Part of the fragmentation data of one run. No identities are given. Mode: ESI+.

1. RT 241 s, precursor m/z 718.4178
ProductMz	Abundance %
99.0426	24
105.0689	27
107.0465	24
125.0942	26
153.0531	27
155.0706	46
173.0812	68
181.0825	24
182.0468	28
183.1105	33
189.1175	25
193.0444	33
217.1085	27
235.0924	23
239.1362	27
241.0799	38
256.1012	25
266.0973	32
281.0668	33
287.1484	24
287.2158	26
290.0764	24
313.1873	26
339.8099	39
343.1529	37
350.1817	32
358.0826	31
367.2174	30
374.2180	27
437.1213	30
437.2502	30
446.6617	29
589.2054	26
595.1411	27
651.2248	24
718.4199	100

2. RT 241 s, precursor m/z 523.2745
ProductMz	Abundance %
89.0614	67
149.1021	50
151.0431	40
157.0807	34
173.0780	34
192.0788	36
202.0689	40
218.0952	38
220.8045	48
233.1214	36
234.0633	46
234.1393	47
245.0781	43
246.9240	48
259.0780	43
261.1299	73
262.0559	38
263.1706	36
276.0699	44
297.1137	40
313.1732	57
317.1612	36
323.2012	43
359.1781	53
434.2251	42
442.2820	41
471.1767	36
477.1852	38
488.2748	36
498.5014	36
506.3125	36
507.4897	35
517.2678	40
521.2225	40
521.3212	100
523.2737	76

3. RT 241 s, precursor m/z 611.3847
ProductMz	Abundance %
87.0449	40
89.0576	25
95.0846	24
102.0667	47
111.0739	26
124.0802	21
133.0844	100
135.0941	21
136.0593	22
168.0956	23
177.1132	32
179.0684	27
179.1376	26
190.1167	23
199.0341	22
199.1239	28
200.0928	21
205.1210	21
217.0454	23
221.1355	44
232.1421	25
243.1516	54
254.1611	27
295.6797	26
309.1755	26
309.2105	20
321.1103	22
323.1512	24
328.1196	21
333.0860	20
353.1118	27
353.2837	21
432.2017	23
437.2045	24
537.3436	26
565.1926	25

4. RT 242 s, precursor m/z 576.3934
ProductMz	Abundance %
97.0643	15
97.8671	12
131.1036	18
133.0845	16
137.0536	11
147.1031	19
151.0407	12
166.0989	14
175.9827	12
177.0551	13
177.1106	14
179.0658	15
208.1100	14
209.1581	11
220.1788	11
256.1458	16
261.0433	12
305.2140	12
318.1605	15
329.9516	13
342.1374	12
385.2039	13
415.2571	15
451.0504	11
455.1551	16
483.0834	17
485.0560	11
509.0361	12
516.1067	13
524.7277	18
528.7108	12
551.1594	13
557.3653	11
561.9789	13
574.3273	12
576.3940	100

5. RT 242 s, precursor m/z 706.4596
ProductMz	Abundance %
87.0412	21
117.0716	25
133.0845	18
161.0168	16
173.1121	15
175.1109	16
180.0728	20
204.1286	20
217.0133	19
256.0981	18
273.1151	18
277.0916	21
291.1169	16
299.1665	19
313.1065	19
331.1805	25
335.1902	23
337.1876	18
419.1922	18
423.2760	24
431.1610	16
449.2705	22
459.2741	20
470.8490	16
501.2929	16
505.1906	20
527.3175	16
531.2965	18
577.1893	16
577.2944	16
595.2286	18
596.2670	18
671.3612	20
694.4313	22
704.4214	20
706.4566	100

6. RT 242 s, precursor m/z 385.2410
ProductMz	Abundance %
89.0727	39
100.0503	29
103.0736	47
123.1188	54
124.9698	27
125.0943	36
129.0539	24
131.0694	26
133.0845	32
134.0909	28
147.0797	38
147.1023	100
148.8765	30
154.0607	29
159.1204	38
163.1123	29
173.1147	37
177.1129	22
178.1183	36
189.1258	22
198.1153	33
207.1418	34
209.1351	24
218.0747	23
229.0569	22
249.2191	24
297.1995	23
307.0645	28
307.1794	36
337.1073	29
351.2167	39
352.2197	38
362.1192	33
368.2735	29
369.2508	26
385.2436	59

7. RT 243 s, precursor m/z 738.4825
ProductMz	Abundance %
83.0486	58
147.1021	49
157.0659	47
167.0920	43
183.0811	44
191.0665	48
209.0777	59
219.1388	45
221.1504	50
247.1210	49
268.1444	45
281.0804	51
284.0947	45
309.1793	60
315.1185	47
341.2152	53
354.0541	67
356.8989	49
414.2372	66
435.1995	46
491.1215	48
563.2288	50
565.8030	51
585.2075	57
589.6113	48
612.2072	51
620.3699	48
624.7000	75
629.7285	53
637.2387	57
665.2255	51
690.3463	50
701.7220	50
711.2490	45
734.7516	45
738.4899	100

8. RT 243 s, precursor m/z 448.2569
ProductMz	Abundance %
88.0830	60
93.0333	54
111.0887	68
135.0757	57
137.0956	59
153.0926	73
199.1212	85
216.1766	59
217.1774	47
231.1257	71
245.1375	100
245.9724	53
248.1565	64
253.1450	59
276.1627	59
289.1024	53
311.2100	62
317.1650	73
320.1815	51
323.1193	57
342.2442	45
359.0504	46
365.1255	54
393.2165	59
394.1947	47
395.2018	57
397.2152	54
411.1678	58
414.2372	48
422.1849	46
429.2975	47
429.3716	59
431.2149	46
433.2525	53
446.2924	59
448.2629	53

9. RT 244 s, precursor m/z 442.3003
ProductMz	Abundance %
98.0639	18
103.0767	63
104.0770	19
108.0465	26
113.0586	27
117.0502	24
133.0892	20
140.0465	21
144.0983	18
147.1033	18
149.0586	21
198.1351	22
200.0678	25
208.0930	19
213.1128	22
217.1036	22
218.1307	24
231.1530	25
235.1080	26
253.1672	19
261.1206	19
279.1175	18
300.1923	18
323.1403	20
339.1767	19
349.0930	19
377.2318	26
379.1145	19
382.1980	24
401.1203	24
407.2431	19
409.2515	22
410.2213	27
426.3026	21
439.1900	20
442.3000	100

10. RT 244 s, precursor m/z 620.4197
ProductMz	Abundance %
103.0775	42
131.0741	39
185.1150	35
193.1275	41
195.1189	31
205.0814	36
208.1762	42
232.0636	37
237.0935	36
240.0781	39
256.1333	36
268.9394	36
271.0528	36
283.0202	38
288.2108	34
291.1206	36
303.1513	36
307.1519	55
335.1468	35
353.1048	46
382.1825	41
395.1941	39
409.0946	43
413.9622	30
446.1666	42
511.3176	33
520.6877	36
531.3841	31
558.2015	32
583.3385	32
585.3088	36
589.1772	40
601.3705	36
603.4198	31
617.2744	36
620.4186	100

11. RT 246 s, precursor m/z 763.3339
ProductMz	Abundance %
84.0444	3
131.0900	3
145.0640	3
160.0498	3
174.0787	3
179.1059	4
217.1013	3
218.1042	3
229.1173	3
243.0752	3
249.1284	3
257.1110	3
261.1559	3
289.1498	4
292.1594	3
300.0683	3
313.0962	3
316.1251	3
321.1143	3
349.1635	3
353.1907	3
357.1169	3
357.1469	3
385.1418	3
404.1719	3
431.3513	3
435.2059	3
458.4611	3
471.1255	4
553.1873	3
691.6739	3
724.3676	3
739.7394	4
759.3848	3
761.3824	3
763.3361	100

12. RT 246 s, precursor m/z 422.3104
ProductMz	Abundance %
80.0827	59
110.0716	50
119.0872	61
123.0792	60
124.9743	44
125.0951	60
132.0569	86
139.1118	77
143.1073	46
163.1175	79
165.0605	40
165.0912	69
176.9653	39
179.1005	48
192.1342	44
199.1297	39
215.0703	59
215.1141	40
229.1456	100
229.1745	53
230.1514	43
241.1389	41
261.1045	40
269.1719	43
269.2093	54
270.1731	41
312.2280	56
317.2005	55
338.9497	43
351.2549	46
352.2685	51
366.0645	41
369.2617	61
371.2862	50
387.2827	51
404.1999	42

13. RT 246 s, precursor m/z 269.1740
ProductMz	Abundance %
180.1423	19
191.1407	55
209.1123	61
212.2112	72
213.1525	54
225.1088	75
235.1628	76
237.0843	67
248.0689	100
251.1626	69
253.1451	72

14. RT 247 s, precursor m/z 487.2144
ProductMz	Abundance %
103.0745	11
117.0880	2
120.0523	2
139.0790	2
150.8234	2
161.1154	2
165.0554	2
165.1090	2
180.9945	2
202.1229	2
211.0688	2
214.1297	2
217.1042	2
217.1306	2
219.1183	3
231.1257	2
235.1537	2
253.1830	2
267.1591	3
271.0933	4
297.1860	2
308.8439	2
322.2338	2
325.0054	2
340.1806	2
360.2267	2
376.8419	2
379.9356	2
411.1720	2
429.2556	2
451.2450	2
455.2318	2
484.2905	2
484.5119	2
485.2228	2
487.2162	100

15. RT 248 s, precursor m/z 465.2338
ProductMz	Abundance %
111.0437	29
111.0804	29
120.0523	29
121.0695	40
139.1141	32
143.0716	31
154.0238	39
154.0633	29
155.0725	71
161.0801	32
167.1049	44
168.1628	35
172.9815	34
173.0625	45
187.0955	37
197.0760	44
217.1073	34
217.1482	30
218.1160	34
225.1446	30
240.0812	38
249.1352	55
259.1519	33
261.1302	49
261.1527	33
263.1451	29
305.1691	29
346.1316	33
359.1823	31
373.1963	34
403.1894	36
422.3076	41
431.2737	28
445.2769	34
450.2828	32
463.2697	100

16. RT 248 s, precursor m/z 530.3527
ProductMz	Abundance %
89.0598	1
90.0794	2
102.0679	2
103.0750	18
104.0809	1
117.0911	2
124.0759	2
129.0917	1
133.0854	3
137.0561	2
146.0906	2
147.1001	6
173.0913	2
174.1312	2
177.1114	2
179.1405	1
190.0731	2
191.1268	2
193.1192	2
199.1213	3
221.1394	2
243.1496	2
256.8401	1
260.1257	2
265.1580	2
277.1978	2
301.1230	2
309.1899	1
317.9552	1
350.7218	2
418.3055	2
427.2119	1
523.0720	2
527.0487	2
527.3408	2
530.3530	100

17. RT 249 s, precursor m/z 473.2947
ProductMz	Abundance %
89.0615	47
96.0506	24
103.0750	100
103.1401	24
122.0800	20
133.0825	43
134.0927	27
138.0657	19
146.0906	24
147.0997	80
153.0902	19
155.1089	20
167.1065	21
173.1122	19
177.1126	38
191.1325	27
217.1336	25
227.1656	20
229.1023	21
233.0671	25
239.1457	21
269.1351	22
275.1594	30
277.0919	22
283.1741	21
291.1274	21
309.1899	20
324.2103	19
327.2050	41
331.1774	22
355.1773	20
417.3058	22
428.2068	24
429.2688	23
437.2632	20
473.2922	51

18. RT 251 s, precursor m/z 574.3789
ProductMz	Abundance %
102.0708	7
103.0758	37
104.0786	7
117.0566	6
117.0889	10
133.1029	7
137.0630	7
144.0768	9
147.1002	23
151.1067	6
153.0902	6
155.0975	9
168.1241	9
177.1176	9
209.1180	7
209.1468	6
221.1385	7
229.1372	7
235.0988	10
247.1273	6
278.2081	7
323.1515	6
335.1831	6
345.2186	8
375.1997	6
391.1654	7
418.7405	7
455.2869	7
496.7502	6
505.3607	11
517.3138	6
536.3309	7
539.3183	6
555.2885	8
555.8320	7
574.3792	100

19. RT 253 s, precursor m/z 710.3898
ProductMz	Abundance %
142.8601	2
178.0766	3
192.0909	2
205.1004	3
218.1054	3
219.1125	2
233.1302	14
233.1886	2
234.1429	3
274.3324	2
278.1903	100
278.2321	4
278.7756	2
279.1918	22
279.3003	2
280.1943	6

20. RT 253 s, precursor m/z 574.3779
ProductMz	Abundance %
81.9364	18
103.0769	15
109.1009	18
126.0992	21
127.9994	20
137.0538	20
140.0677	40
159.1106	15
185.1204	19
191.0803	14
210.0880	17
218.1601	19
221.1358	19
264.1006	16
269.1906	15
279.1973	24
295.1573	21
297.0559	19
301.2093	20
347.2532	19
358.1358	15
360.1721	23
361.1178	15
378.2713	20
398.1795	20
412.7498	22
417.1557	18
423.2929	18
433.1949	19
439.6902	15
450.2365	16
455.2108	20
501.1644	16
511.1334	24
523.1085	17
574.3794	100

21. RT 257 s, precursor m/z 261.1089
ProductMz	Abundance %
99.0624	9
109.1091	13
131.0853	28
135.0825	29
209.1465	23
216.9956	20
225.1473	24
261.1064	100

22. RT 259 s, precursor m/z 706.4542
ProductMz	Abundance %
102.0648	50
103.0733	47
146.0904	59
147.1013	46
155.1012	71
161.1126	59
177.1116	44
182.1085	61
188.0801	59
199.1294	65
221.1384	53
246.1124	44
247.1239	62
252.1683	60
254.1357	48
287.1786	53
297.1685	47
319.2072	52
325.2451	49
327.2199	60
331.1405	46
353.3583	45
363.2510	47
369.2353	46
377.1888	60
379.2108	53
409.1785	47
494.9657	52
547.3109	46
626.4147	53
686.9182	54
690.9255	47
702.2111	70
703.3146	70
704.3779	47
706.4576	100

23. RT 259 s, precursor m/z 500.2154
ProductMz	Abundance %
103.0733	47
109.0654	34
115.0712	54
120.0805	54
133.0936	78
151.1139	39
165.0143	52
179.0311	50
213.9607	58
221.1354	60
227.0634	62
233.1396	34
243.0253	35
252.2914	35
269.1901	38
277.0915	44
284.1279	34
306.1558	38
324.2348	35
379.0985	57
436.2863	47
442.3655	42
449.3209	40
449.4473	38
463.3105	42
465.2877	42
466.2230	50
467.2666	36
471.2370	54
473.7563	37
479.7463	45
480.2385	41
483.3584	41
492.9465	48
497.2327	40
500.2157	100

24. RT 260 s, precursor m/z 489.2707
ProductMz	Abundance %
89.0576	63
102.0686	47
109.0634	46
124.0824	55
133.0882	55
141.0858	40
145.0998	54
170.1275	37
177.1091	58
181.1226	52
187.0898	46
189.1175	43
192.0761	61
209.1293	62
216.0741	50
217.1069	65
221.1354	38
227.1297	53
243.1400	65
250.0860	44
251.0709	42
276.8103	62
279.0872	39
283.1201	46
283.1436	45
284.1581	47
305.1305	39
317.0054	45
328.9772	50
330.1393	48
351.2129	67
397.2354	46
410.1120	43
429.1529	39
452.1444	46
471.2630	100

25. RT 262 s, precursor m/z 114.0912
ProductMz	Abundance %
94.7766	6
114.0909	100

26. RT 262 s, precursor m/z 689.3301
ProductMz	Abundance %
89.0558	27
105.0342	19
124.0802	28
138.0632	20
139.1163	21
167.0636	17
181.0504	19
190.1332	23
201.1262	20
209.0776	24
242.1161	22
293.1419	26
295.1787	35
309.0427	22
316.7153	39
327.0906	18
335.0918	19
357.0451	25
369.1705	18
383.1620	23
393.2635	24
396.2257	19
400.1887	17
463.1633	22
480.3563	25
501.8047	33
504.1142	19
567.4540	26
574.1461	20
601.2772	17
617.3181	18
635.4880	29
669.7755	29
672.0875	20
687.3770	17
689.3333	100

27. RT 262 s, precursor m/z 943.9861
ProductMz	Abundance %
119.0849	38
149.0997	42
185.1201	50
207.0617	47
209.0776	100
223.0493	41
299.0804	40
325.1018	49
325.1950	54
330.6958	41
337.1072	43
357.1231	39
359.1555	45
371.1862	42
403.1450	42
427.1456	39
435.7550	54
437.1837	38
438.2485	38
450.1810	38
455.1847	40
478.7238	50
489.1362	40
497.2373	38
505.1502	60
513.2157	39
543.2491	62
557.1774	56
603.1750	45
627.4054	43
669.2662	42
710.3102	46
737.2643	47
775.2343	54
775.5996	60
940.5333	47

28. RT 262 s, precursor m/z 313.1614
ProductMz	Abundance %
105.0281	15
140.1075	14
149.0571	38
151.0773	16
151.9802	2
161.0016	19
165.0858	14
205.0128	10
207.0559	11
227.0590	15
237.0931	18
245.0594	21
248.2221	16
259.1740	17
260.8376	12
270.1532	9
277.1478	9
291.0555	13
297.1959	14
297.2473	13
303.3379	7
311.1045	16
311.2167	11
313.1629	100

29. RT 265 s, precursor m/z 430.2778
ProductMz	Abundance %
97.0997	7
107.0898	8
125.0947	13
133.0869	8
135.0790	8
139.0344	8
139.1633	7
143.1025	9
153.0913	15
154.1225	7
168.1035	8
171.0986	14
189.1111	21
199.1230	8
227.0660	8
227.1272	40
239.1671	7
245.1383	100
277.1050	10
289.1734	9
295.1591	7
304.2217	7
319.1259	9
320.2135	9
371.1673	7
375.2574	8
376.0974	8
378.3097	8
386.2778	10
393.2244	12
396.2458	7
397.2205	24
404.1158	8
413.2788	9
415.2313	72
422.1809	8

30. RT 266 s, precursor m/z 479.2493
ProductMz	Abundance %
95.0479	28
101.0590	29
111.0428	59
129.0856	25
129.1489	38
155.0694	27
156.9339	30
157.0838	83
166.0504	34
173.0787	27
175.0952	22
177.1107	30
183.0973	22
199.1072	27
201.1128	100
202.1143	40
209.0375	30
217.1048	80
227.0696	23
233.1641	23
241.0585	33
243.1464	33
249.0875	24
261.1113	57
263.1477	78
263.2063	33
278.1319	27
281.1337	28
306.0622	29
337.1513	23
346.2424	27
363.1036	27
428.2643	22
429.2563	39
433.2053	85
437.2174	25

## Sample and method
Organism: Homo sapiens
MS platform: maXis
Sample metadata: treatment: personal products resumed; clinical group: healthy; material: skin swab, Face; method: C18 positive ESI, maXis Q-TOF; time: week 8.5
Project: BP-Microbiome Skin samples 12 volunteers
